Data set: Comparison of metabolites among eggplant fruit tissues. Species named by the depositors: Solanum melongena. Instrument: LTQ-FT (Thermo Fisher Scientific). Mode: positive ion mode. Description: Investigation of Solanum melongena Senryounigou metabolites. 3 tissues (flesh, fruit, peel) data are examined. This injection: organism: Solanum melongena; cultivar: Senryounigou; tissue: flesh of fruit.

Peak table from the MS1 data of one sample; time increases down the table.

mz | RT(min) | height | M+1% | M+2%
260.171 | 41.00 | 1.1e4 | 16 | -
832.625 | 41.00 | 1.0e4 | 57 | -
260.667 | 41.00 | 4.8e3 | - | -
260.159 | 41.00 | 4.5e3 | 30 | -
260.175 | 41.00 | 4.2e3 | 41 | -
260.157 | 41.00 | 3.8e3 | 35 | -
1039.671 | 41.04 | 2.8e4 | 52 | 16
1128.612 | 41.04 | 6.0e3 | 56 | -
520.386 | 41.04 | 3.6e3 | 36 | -
1102.702 | 41.07 | 8.8e3 | - | -
521.306 | 41.07 | 3.7e3 | - | -
380.032 | 41.13 | 9.7e3 | - | -
235.181 | 41.32 | 1.3e4 | - | -
378.039 | 41.36 | 4.1e3 | - | -
685.481 | 41.54 | 5.6e3 | 64 | -
295.228 | 41.63 | 6.8e3 | - | -
1123.704 | 41.63 | 4.9e3 | - | -
295.227 | 41.72 | 6.9e3 | - | -
235.181 | 41.95 | 1.5e4 | 13 | -
711.496 | 41.95 | 6.2e3 | - | -
540.612 | 42.04 | 3.9e3 | - | -
378.026 | 42.04 | 3.4e3 | - | -
378.035 | 42.09 | 1.6e4 | - | -
709.481 | 42.17 | 4.7e3 | - | -
235.180 | 42.21 | 1.6e4 | 16 | -
520.340 | 42.33 | 1.0e5 | 36 | 3
832.625 | 42.33 | 5.9e3 | 45 | -
260.166 | 42.33 | 4.2e3 | 50 | -
520.322 | 42.37 | 1.4e4 | 26 | -
520.303 | 42.37 | 7.8e3 | 15 | -
521.363 | 42.37 | 4.5e3 | 16 | -
520.368 | 42.37 | 3.5e3 | - | -
260.168 | 42.37 | 3.3e3 | 29 | -
295.227 | 42.78 | 3.5e3 | - | -
235.180 | 42.87 | 1.7e4 | - | -
380.032 | 42.87 | 1.1e4 | - | -
376.029 | 42.87 | 3.4e3 | 25 | 57
378.039 | 42.87 | 3.1e3 | - | -
740.523 | 43.06 | 5.6e3 | - | -
1124.709 | 43.15 | 3.3e3 | - | -
295.227 | 43.24 | 4.2e3 | - | -
235.180 | 43.47 | 1.6e4 | 17 | -
1132.741 | 43.47 | 1.1e4 | - | -
1134.748 | 43.47 | 4.4e3 | - | -
380.032 | 43.52 | 1.0e4 | - | -
555.293 | 43.52 | 9.0e3 | 40 | -
1119.695 | 43.56 | 3.5e3 | - | -
573.304 | 43.61 | 1.0e4 | 38 | -
540.947 | 43.70 | 3.1e3 | - | -
1133.744 | 43.74 | 9.9e3 | - | -
235.180 | 43.93 | 1.6e4 | - | -
235.180 | 44.20 | 1.6e4 | - | -
1124.709 | 44.29 | 3.7e3 | - | -
703.510 | 44.34 | 3.2e3 | - | -
338.342 | 44.38 | 3.4e3 | - | -
726.508 | 44.58 | 3.6e3 | - | -
235.180 | 44.63 | 1.7e4 | - | -
380.032 | 44.63 | 1.0e4 | 21 | 11
728.523 | 44.72 | 4.6e3 | 33 | -
379.038 | 44.76 | 4.0e3 | - | -
702.507 | 44.95 | 6.0e3 | - | -
1123.704 | 44.95 | 6.0e3 | - | -
1119.696 | 45.09 | 3.0e3 | - | -
235.181 | 45.22 | 1.3e4 | - | -
378.038 | 45.22 | 3.0e3 | - | -
1124.708 | 45.27 | 5.7e3 | - | -
1123.735 | 45.27 | 3.5e3 | - | -
378.035 | 45.45 | 1.7e4 | - | -
380.032 | 45.59 | 1.0e4 | - | -
708.468 | 45.59 | 6.2e3 | - | -
235.180 | 45.90 | 1.5e4 | 9 | -
724.492 | 45.90 | 9.6e3 | 54 | 20
235.181 | 46.09 | 1.4e4 | 19 | -
707.465 | 46.09 | 8.4e3 | - | -
235.181 | 46.27 | 1.4e4 | 19 | -
1050.792 | 46.40 | 3.2e3 | - | -
235.180 | 46.49 | 1.5e4 | - | -
380.032 | 46.49 | 9.4e3 | - | -
764.531 | 46.58 | 3.3e3 | - | -
864.259 | 46.81 | 5.1e3 | - | -
520.270 | 46.81 | 4.8e3 | - | -
506.254 | 46.81 | 3.7e3 | - | -
235.180 | 47.48 | 1.6e4 | 16 | -
716.568 | 47.53 | 4.8e3 | 50 | -
391.291 | 47.66 | 3.5e3 | 40 | -
235.180 | 47.70 | 1.5e4 | - | -
625.458 | 47.70 | 3.6e3 | - | -
391.284 | 47.74 | 3.0e4 | 19 | -
380.032 | 47.74 | 1.0e4 | - | -
391.274 | 47.78 | 4.5e3 | 16 | -
235.180 | 47.94 | 1.6e4 | - | -
1124.709 | 48.12 | 5.7e3 | - | -
235.180 | 48.34 | 1.5e4 | - | -
1123.555 | 48.47 | 3.3e3 | - | -
235.181 | 48.52 | 1.3e4 | 21 | -
391.289 | 48.56 | 3.5e3 | - | -
1123.737 | 48.65 | 3.2e3 | - | -
1123.676 | 49.06 | 2.9e4 | - | -
235.180 | 49.06 | 1.6e4 | 13 | -
1139.699 | 49.24 | 3.6e3 | - | -
1123.705 | 49.51 | 8.1e3 | - | -
235.180 | 49.56 | 1.5e4 | - | -
378.036 | 49.69 | 1.2e4 | 30 | -
1142.660 | 49.96 | 3.2e3 | - | -
235.180 | 50.01 | 1.4e4 | - | -
1036.775 | 50.01 | 5.3e3 | - | -
1050.792 | 50.14 | 3.2e3 | 76 | -
1139.653 | 50.23 | 2.9e4 | - | -
738.508 | 50.23 | 5.0e3 | - | -
1139.614 | 50.23 | 4.7e3 | - | -
1123.510 | 50.28 | 3.3e3 | 78 | -
1037.779 | 50.37 | 3.4e3 | - | -
1140.617 | 50.41 | 3.7e3 | - | -
1123.759 | 50.41 | 3.7e3 | - | -
391.284 | 50.41 | 3.4e3 | - | -
1123.706 | 50.59 | 8.2e3 | 76 | -
1139.698 | 50.59 | 4.2e3 | - | -
1123.586 | 50.59 | 3.4e3 | 59 | 32
1124.679 | 50.73 | 1.8e4 | 37 | -
235.181 | 50.73 | 1.4e4 | 19 | -
1123.739 | 50.82 | 3.1e3 | - | -
235.181 | 51.00 | 1.5e4 | - | -
1141.659 | 51.04 | 8.7e3 | - | -
378.038 | 51.22 | 3.1e3 | - | -
1140.657 | 51.26 | 2.0e4 | - | -
376.038 | 51.36 | 2.0e4 | 9 | -
235.180 | 51.40 | 1.6e4 | - | -
380.032 | 51.40 | 1.0e4 | - | -
235.180 | 51.55 | 1.5e4 | - | -
1140.702 | 51.55 | 3.1e3 | - | -
235.181 | 51.73 | 1.2e4 | - | -
235.180 | 52.16 | 1.3e4 | - | -
235.180 | 52.55 | 1.1e4 | - | -
871.600 | 52.75 | 3.2e3 | - | -
871.574 | 52.94 | 2.2e4 | - | -
873.581 | 52.99 | 5.4e3 | - | -
872.578 | 53.19 | 1.6e4 | - | -
235.180 | 53.29 | 9.2e3 | 15 | -
897.628 | 53.92 | 4.6e3 | 58 | -
235.181 | 54.02 | 8.6e3 | 18 | -
282.279 | 54.11 | 1.6e4 | 15 | -
235.180 | 54.59 | 1.0e4 | 16 | -
235.180 | 54.74 | 1.2e4 | 14 | -
1123.705 | 54.99 | 5.2e3 | - | -
1124.710 | 55.18 | 4.3e3 | - | -
628.195 | 55.18 | 3.8e3 | 60 | 38
235.180 | 55.38 | 8.9e3 | - | -
1101.712 | 55.43 | 3.8e3 | - | -
235.181 | 55.83 | 7.6e3 | - | -
1123.705 | 56.18 | 5.1e3 | - | -
1101.713 | 56.43 | 3.1e3 | - | -
1132.741 | 56.64 | 2.0e4 | 71 | 39
1139.615 | 56.64 | 5.8e3 | 72 | -
1139.698 | 56.64 | 4.8e3 | 82 | -
1139.741 | 56.64 | 4.4e3 | 67 | -
1132.789 | 56.64 | 3.5e3 | - | -
235.180 | 56.73 | 1.0e4 | - | -
